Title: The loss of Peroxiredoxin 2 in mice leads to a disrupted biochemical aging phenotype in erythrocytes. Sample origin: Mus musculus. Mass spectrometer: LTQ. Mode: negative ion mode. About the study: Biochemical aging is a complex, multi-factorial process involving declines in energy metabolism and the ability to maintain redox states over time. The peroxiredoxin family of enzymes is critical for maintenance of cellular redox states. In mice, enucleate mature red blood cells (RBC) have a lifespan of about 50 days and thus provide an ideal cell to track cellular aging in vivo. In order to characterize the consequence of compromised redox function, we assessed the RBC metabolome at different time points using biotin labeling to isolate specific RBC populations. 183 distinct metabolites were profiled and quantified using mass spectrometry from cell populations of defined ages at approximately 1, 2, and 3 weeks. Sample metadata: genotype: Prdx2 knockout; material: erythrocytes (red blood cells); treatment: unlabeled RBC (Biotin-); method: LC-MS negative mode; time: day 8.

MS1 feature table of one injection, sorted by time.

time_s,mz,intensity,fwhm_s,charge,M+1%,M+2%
41,664.3,1.1e4,3,-,-,-
41,814.5,1.1e4,4,-,-,-
41,743.2,1.1e4,3,-,-,-
41,738.7,1.0e4,4,-,-,-
41,760.6,9.8e3,3,-,-,-
41,892.5,7.5e3,4,-,-,-
42,662.6,1.4e4,3,-,-,-
42,427.4,1.4e4,3,-,-,-
42,711.7,1.4e4,4,-,-,-
42,589.4,1.4e4,4,-,-,-
42,615.4,1.4e4,4,-,-,-
42,670.2,1.4e4,4,-,-,-
42,565.8,1.4e4,4,-,-,-
42,794.6,1.4e4,3,-,-,-
42,725.0,1.4e4,3,-,-,-
42,959.9,1.3e4,5,-,-,-
42,753.9,1.3e4,4,-,-,-
42,802.3,1.3e4,3,-,-,-
42,789.0,1.3e4,3,-,-,-
42,727.3,1.2e4,4,-,-,-
42,931.6,1.2e4,2,-,-,-
42,752.7,1.1e4,3,-,-,-
42,803.1,1.1e4,3,-,-,-
42,793.5,1.1e4,4,-,-,-
42,730.5,1.0e4,3,-,-,-
42,756.6,1.0e4,5,-,-,-
42,868.3,9.2e3,5,-,-,-
42,666.3,9.0e3,6,-,-,-
42,890.8,8.9e3,3,-,-,-
42,839.3,8.7e3,4,-,-,-
42,903.2,8.4e3,2,-,-,-
42,769.9,7.5e3,3,-,-,-
42,518.1,1.4e4,3,-,-,-
42,785.6,1.4e4,5,-,-,-
42,841.5,1.4e4,5,-,-,-
42,609.0,1.4e4,2,-,-,-
42,323.8,1.4e4,3,-,-,-
42,899.1,1.4e4,4,-,-,-
42,728.1,1.4e4,4,-,-,-
42,587.6,1.4e4,4,-,-,-
42,746.7,1.3e4,4,-,-,-
42,766.4,1.3e4,4,-,-,-
42,385.1,1.3e4,2,-,-,-
42,166.2,1.3e4,3,-,-,-
42,397.7,1.2e4,4,-,-,-
42,458.9,1.2e4,3,-,-,-
42,699.2,1.2e4,4,-,-,-
42,741.3,1.1e4,4,-,-,-
42,223.1,1.1e4,5,-,-,-
42,519.1,1.1e4,3,-,-,-
42,774.4,1.1e4,4,-,-,-
42,103.2,1.1e4,25,-,-,-
42,848.9,1.1e4,4,-,-,-
42,478.0,1.1e4,3,-,-,-
42,859.3,1.0e4,3,-,-,-
42,418.8,9.6e3,5,-,-,-
42,839.8,9.4e3,3,-,-,-
42,896.1,9.2e3,3,-,-,-
42,835.3,8.8e3,5,-,-,-
42,855.6,8.5e3,5,-,-,-
43,743.8,1.4e4,2,-,-,-
43,846.8,1.4e4,5,-,-,-
43,768.1,1.4e4,3,-,-,-
43,754.7,1.4e4,5,-,-,-
43,168.2,1.4e4,3,-,-,-
43,700.8,1.3e4,4,-,-,-
43,643.8,1.3e4,2,-,-,-
43,510.8,1.0e4,4,-,-,-
43,725.6,1.0e4,2,-,-,-
43,679.4,9.8e3,5,-,-,-
43,901.4,8.0e3,4,-,-,-
43,732.4,1.5e4,5,-,-,-
43,694.9,1.4e4,2,-,-,-
43,580.9,1.4e4,3,-,-,-
43,543.5,1.3e4,5,-,-,-
43,840.7,1.3e4,3,-,-,-
43,284.2,1.2e4,3,-,-,-
43,541.3,1.0e4,4,-,-,-
43,781.8,1.0e4,2,-,-,-
43,813.7,1.0e4,4,-,-,-
43,750.6,8.7e3,5,-,-,-
43,117.2,8.2e3,31,-,-,-
43,885.7,8.0e3,3,-,-,-
43,891.9,7.9e3,2,-,-,-
43,956.2,7.5e3,3,-,-,-
43,828.3,6.3e3,3,-,-,-
44,759.3,1.4e4,4,-,-,-
44,544.8,1.2e4,2,-,-,-
44,769.3,1.2e4,4,-,-,-
44,535.4,1.2e4,5,-,-,-
44,162.1,1.0e4,5,-,-,-
44,174.2,9.7e3,4,-,-,-
44,603.7,9.5e3,2,-,-,-
44,715.7,9.2e3,3,-,-,-
44,199.2,7.4e3,4,-,-,-
44,260.2,1.1e4,4,-,-,-
44,108.1,1.1e4,30,-,-,-
44,764.0,8.0e3,2,-,-,-
45,178.1,1.3e4,3,-,-,-
45,181.1,5.9e3,2,-,-,-
45,340.9,8.2e3,3,-,-,-
45,136.1,6.6e3,2,-,-,-
45,214.2,5.4e3,3,-,-,-
45,203.1,4.6e3,4,-,-,-
45,235.1,4.5e3,3,-,-,-
45,458.4,3.1e3,3,-,-,-
45,530.7,9.7e3,3,-,-,-
45,293.4,7.3e3,2,-,-,-
45,249.1,7.0e3,4,-,-,-
45,529.0,5.0e3,3,-,-,-
45,369.3,4.9e3,1,-,-,-
45,512.4,3.5e3,3,-,-,-
46,427.9,1.2e4,4,-,-,-
46,220.1,9.7e3,3,-,-,-
46,340.2,3.6e3,2,-,-,-
46,542.0,2.1e3,2,-,-,-
46,634.9,1.2e4,3,-,-,-
46,341.9,7.2e3,3,-,-,-
46,304.0,5.5e3,3,-,-,-
46,430.9,3.7e3,2,-,-,-
46,343.0,3.3e3,3,-,-,-
46,192.1,3.2e3,6,-,-,-
46,176.1,3.0e3,6,-,-,-
46,401.1,2.5e3,3,-,-,-
46,238.2,1.9e3,4,-,-,-
46,857.8,1.8e3,2,-,-,-
46,204.1,1.7e3,6,-,-,-
47,338.1,1.1e4,3,1,33,-
47,164.1,8.6e3,5,-,-,-
47,661.8,6.9e3,2,-,-,-
47,919.5,6.1e3,2,-,-,-
47,715.8,4.8e3,2,-,-,-
47,322.0,4.4e3,3,1,28,-
47,126.2,2.9e3,7,-,-,-
47,391.3,2.4e3,3,-,-,-
47,370.0,2.3e3,2,-,-,-
47,316.3,2.1e3,3,-,-,-
47,292.2,1.9e3,2,-,-,-
47,242.2,1.6e3,3,-,-,-
47,467.7,1.3e3,4,-,-,-
47,922.9,1.2e3,1,-,-,-
47,456.1,1.2e3,5,-,-,-
47,749.0,1.0e3,3,-,-,-
47,211.1,3.5e3,6,-,-,-
47,358.1,2.6e3,3,-,-,-
47,473.4,1.7e3,1,-,-,-
47,592.7,1.6e3,2,-,-,-
47,379.9,1.5e3,4,-,-,-
47,303.1,1.3e3,2,-,-,-
47,597.1,1.3e3,2,-,-,-
47,299.2,1.2e3,5,-,-,-
47,295.8,1.2e3,2,-,-,-
47,652.9,6.5e3,3,-,-,-
47,140.1,2.9e3,30,-,-,-
47,502.4,2.8e3,2,-,-,-
47,400.0,1.8e3,2,-,-,-
47,236.8,1.4e3,2,-,-,-
47,478.5,1.3e3,5,-,-,-
47,702.1,1.1e3,2,-,-,-
48,448.8,6.8e3,2,-,-,-
48,120.3,5.5e3,7,-,-,-
48,384.0,2.5e3,3,1,25,-
48,451.9,2.2e3,2,-,-,-
48,519.7,1.4e3,3,-,-,-
48,692.9,1.3e3,2,-,-,-
48,368.1,4.7e3,4,-,-,-
48,196.1,4.0e3,6,-,-,-
48,468.1,2.8e3,2,-,-,-
48,503.1,1.1e3,5,-,-,-
49,425.1,1.0e3,2,-,-,-
49,243.0,3.9e3,4,-,-,-
49,534.8,2.7e3,3,1,39,-
49,414.4,1.8e3,3,-,-,-
49,392.1,1.4e3,4,-,-,-
49,320.5,1.2e3,5,-,-,-
50,457.1,8.6e3,2,-,-,-
50,273.8,6.2e3,3,1,30,-
50,134.4,5.8e3,9,-,-,-
50,273.2,2.7e3,4,-,-,-
50,198.2,2.5e3,6,-,-,-
50,251.0,1.3e3,4,-,-,-
50,113.1,1.4e4,4,-,-,-
50,264.1,1.8e3,8,-,-,-
50,259.2,1.7e3,4,-,-,-
50,224.1,1.4e3,3,-,-,-
50,325.9,1.3e3,3,-,-,-
50,289.9,1.3e3,3,-,-,-
51,330.5,1.3e3,6,-,-,-
52,341.1,3.5e3,3,-,-,-
53,194.3,1.8e3,7,-,-,-
53,524.0,1.1e3,5,-,-,-
54,543.5,1.3e3,5,1,56,-
54,305.0,1.1e3,5,-,-,-
54,322.1,1.2e3,2,-,-,-
54,328.3,1.1e3,4,-,-,-
55,643.1,4.8e3,2,1,26,25
55,116.2,5.7e3,5,-,-,-
55,142.2,2.2e3,14,-,-,-
56,410.1,1.8e3,2,1,32,-
56,296.1,1.6e3,5,-,-,-
56,259.1,1.0e3,3,-,-,-
57,239.1,1.7e3,4,-,-,-
57,235.1,1.7e3,3,-,-,-
57,248.0,4.2e3,3,-,-,-
57,347.8,2.5e3,3,1,26,-
57,466.7,2.2e3,2,-,-,-
57,543.8,2.0e3,8,1,29,-
57,202.0,4.0e3,3,-,-,-
57,204.0,2.3e3,3,-,-,-
57,536.2,2.2e3,3,1,29,13
57,358.0,1.3e3,4,-,-,-
57,338.1,1.1e3,2,-,-,-
58,234.6,1.4e3,2,-,-,-
58,224.1,2.4e3,3,-,-,-
58,320.6,1.1e3,9,-,-,-
60,160.2,2.0e3,19,-,-,-
60,260.1,1.1e3,4,-,-,-
60,804.2,1.2e3,2,-,-,-
61,222.2,2.0e3,11,-,-,-
61,329.2,1.2e3,5,-,-,-
62,242.6,1.0e3,2,-,-,-
62,297.2,1.3e3,10,-,-,-
63,200.2,3.5e3,4,-,-,-
63,237.1,1.2e3,6,-,-,-
63,321.1,1.2e3,4,-,-,-
63,301.0,1.0e3,4,-,-,-
63,201.1,3.8e3,6,-,-,-
64,364.2,2.4e3,3,1,25,-
64,244.2,1.9e3,9,-,-,-
64,111.3,2.9e3,3,-,-,-
65,224.1,3.7e3,2,-,-,-
65,434.0,2.3e3,5,1,31,-
66,326.1,1.1e3,2,-,-,-
66,327.2,1.1e3,2,-,-,-
66,315.0,1.0e3,2,-,-,-
67,302.8,1.1e4,3,1,10,13
67,196.9,8.3e3,4,-,-,-
67,167.1,6.9e3,4,-,-,-
67,196.2,4.3e3,4,-,-,-
67,302.1,2.6e3,3,-,-,-
67,341.1,1.4e3,3,-,-,-
67,312.2,1.3e3,2,-,-,-
67,333.6,1.2e3,3,-,-,-
67,631.0,1.0e3,3,1,29,-
67,514.9,1.0e3,2,1,41,-
67,235.0,3.0e3,5,-,-,-
67,325.1,2.5e3,3,-,-,-
67,251.1,1.6e3,8,-,-,-
67,285.3,1.2e3,4,-,-,-
67,273.2,1.2e3,2,-,-,-
67,148.2,7.8e3,3,-,-,-
67,120.3,4.2e3,19,-,-,-
67,338.1,2.9e3,4,1,30,-
67,351.1,1.1e3,10,-,-,-
68,194.2,2.0e3,5,-,-,-
69,422.9,3.1e3,2,1,21,23
69,299.3,1.1e3,4,-,-,-
70,156.2,2.3e3,23,-,-,-
70,266.3,1.0e3,6,-,-,-
70,328.1,1.0e3,5,-,-,-
71,381.0,1.2e3,2,-,-,-
71,222.9,2.8e3,17,-,-,-
71,261.2,1.9e3,2,-,-,-
72,333.2,1.7e3,3,-,-,-
73,244.1,1.2e3,5,-,-,-
73,229.8,1.3e4,3,-,-,-
73,229.1,9.4e3,2,-,-,-
73,355.0,1.9e3,3,1,25,-
73,246.1,1.6e3,20,-,-,-
74,252.0,1.3e3,5,-,-,-
74,144.3,4.3e3,24,-,-,-
74,320.2,2.3e3,2,-,-,-
75,180.1,5.4e3,2,-,-,-
75,535.2,1.5e3,2,-,-,-
76,242.1,3.2e3,2,-,-,-
76,532.6,1.3e3,4,-,-,-
76,374.2,1.2e3,3,-,-,-
76,316.3,1.1e3,2,-,-,-
77,326.2,1.5e3,5,-,-,-
77,375.1,1.1e3,1,-,-,-
77,566.3,1.0e3,4,1,41,-
77,278.3,1.0e3,7,-,-,-
77,128.2,1.9e3,19,-,-,-
77,396.7,1.8e3,2,-,-,-
78,696.4,1.2e3,2,-,-,-
78,267.1,1.1e3,3,-,-,-
79,274.2,7.8e3,2,1,20,-
79,699.6,1.2e3,2,-,-,-
80,236.1,4.8e3,2,1,23,19
80,222.3,2.6e3,11,-,-,-
80,160.3,1.9e3,23,-,-,-
80,683.8,1.7e3,2,-,-,-
80,315.4,1.3e3,3,-,-,-
81,350.2,1.7e3,1,-,-,-
81,130.1,5.7e3,3,-,-,-
81,224.1,2.0e3,4,-,-,-
82,278.0,6.0e3,2,-,-,-
82,277.2,3.1e3,4,-,-,-
82,664.1,1.4e3,2,-,-,-
83,243.1,1.3e4,2,1,17,-
83,309.2,2.1e3,2,-,-,-
83,222.8,7.6e3,2,-,-,-
83,465.9,7.3e3,2,-,-,-
83,279.1,3.6e3,2,-,-,-
83,377.1,1.4e3,2,-,-,-
83,286.6,1.3e3,4,-,-,-
83,373.4,1.1e3,13,-,-,-
84,402.3,3.1e3,2,1,19,-
84,266.4,1.3e3,5,-,-,-
84,351.3,1.1e3,3,-,-,-
84,240.1,1.1e3,3,-,-,-
84,256.2,4.2e3,3,-,-,-
84,217.1,3.1e3,3,-,-,-
84,257.2,1.9e3,2,-,-,-
84,261.0,1.8e3,6,-,-,-
84,373.1,1.4e3,4,-,-,-
84,263.1,1.2e3,2,-,-,-
84,194.2,9.4e3,2,-,-,-
84,316.7,2.3e3,6,-,-,-
84,233.0,2.2e3,3,-,-,-
84,346.1,1.4e3,2,-,-,-
84,289.3,1.4e3,3,-,-,-
84,670.0,1.4e3,2,-,-,-
84,248.2,1.0e3,4,-,-,-
85,130.2,1.4e4,2,-,-,-
85,192.1,1.8e3,4,-,-,-
85,320.5,1.3e3,4,-,-,-
85,376.1,1.2e3,3,-,-,-
85,270.2,1.1e3,2,-,-,-
86,246.7,1.8e3,4,-,-,-
87,150.3,1.3e4,15,-,-,-
87,207.1,4.0e3,2,-,-,-
87,260.5,1.6e3,6,-,-,-
88,224.1,5.9e3,2,-,-,-
88,377.0,5.1e3,1,-,-,-
88,238.1,4.6e3,2,-,-,-
89,282.4,1.4e3,9,-,-,-
89,285.2,1.1e3,2,-,-,-
89,258.6,1.0e3,3,-,-,-
89,236.4,1.0e3,6,-,-,-
89,350.1,1.7e3,6,-,-,-
89,303.7,1.1e3,2,-,-,-
90,321.7,1.3e3,2,-,-,-
90,481.2,1.3e3,2,-,-,-
90,252.4,1.3e3,8,-,-,-
90,293.1,1.2e3,3,-,-,-
90,378.2,2.3e3,3,-,-,-
91,254.5,6.8e3,43,-,-,-
91,228.1,4.3e3,2,-,-,-
92,302.2,3.2e3,2,1,29,-
92,242.1,1.7e3,3,-,-,-
92,267.2,1.6e3,2,-,-,-
92,261.1,1.4e3,13,-,-,-
92,266.1,1.2e3,1,-,-,-
92,363.1,3.0e3,3,-,-,-
92,237.1,2.6e3,2,-,-,-
93,330.5,1.4e3,11,-,-,-
94,259.1,6.3e3,2,1,17,-
94,355.1,1.0e3,2,-,-,-
94,353.2,1.2e3,2,-,-,-
94,236.9,1.2e3,5,-,-,-
94,268.3,1.2e3,9,-,-,-
95,226.1,1.4e3,3,-,-,-
95,328.8,1.3e3,7,-,-,-
96,301.0,1.2e3,8,-,-,-
96,417.0,2.9e3,1,1,22,15
97,244.8,2.5e3,21,-,-,-
98,420.1,1.6e3,4,-,-,-
98,286.4,1.1e3,4,-,-,-
99,259.0,1.4e3,3,-,-,-
99,300.4,1.0e3,4,-,-,-
100,307.1,1.0e3,3,-,-,-
100,236.2,2.6e3,2,-,-,-
101,190.1,5.9e3,2,-,-,-
101,258.2,1.0e3,5,-,-,-
101,316.4,1.9e3,10,-,-,-
102,251.2,4.1e3,2,-,-,-
102,497.9,2.2e3,1,-,-,-
102,246.9,1.3e3,14,-,-,-
102,252.4,1.2e3,6,-,-,-
103,383.1,1.9e3,2,1,37,-
103,182.3,4.0e3,12,-,-,-
103,443.1,2.8e3,2,1,25,23
104,258.7,1.6e3,5,-,-,-
104,333.6,1.3e3,2,-,-,-
104,513.1,1.2e3,2,-,-,-
104,252.1,1.1e3,3,-,-,-
105,242.2,1.4e3,3,-,-,-
105,329.0,1.1e3,8,-,-,-
106,397.2,2.1e3,1,-,-,-
106,216.2,1.2e3,7,-,-,-
106,268.3,1.1e3,4,-,-,-
107,189.1,6.4e3,2,-,-,-
107,250.8,1.5e3,4,-,-,-
107,302.1,1.0e3,3,-,-,-
108,434.0,2.6e3,2,-,-,-
108,246.2,1.8e3,13,-,-,-
109,144.3,3.4e3,27,-,-,-
109,497.9,2.7e3,2,-,-,-
109,209.2,2.6e3,2,-,-,-
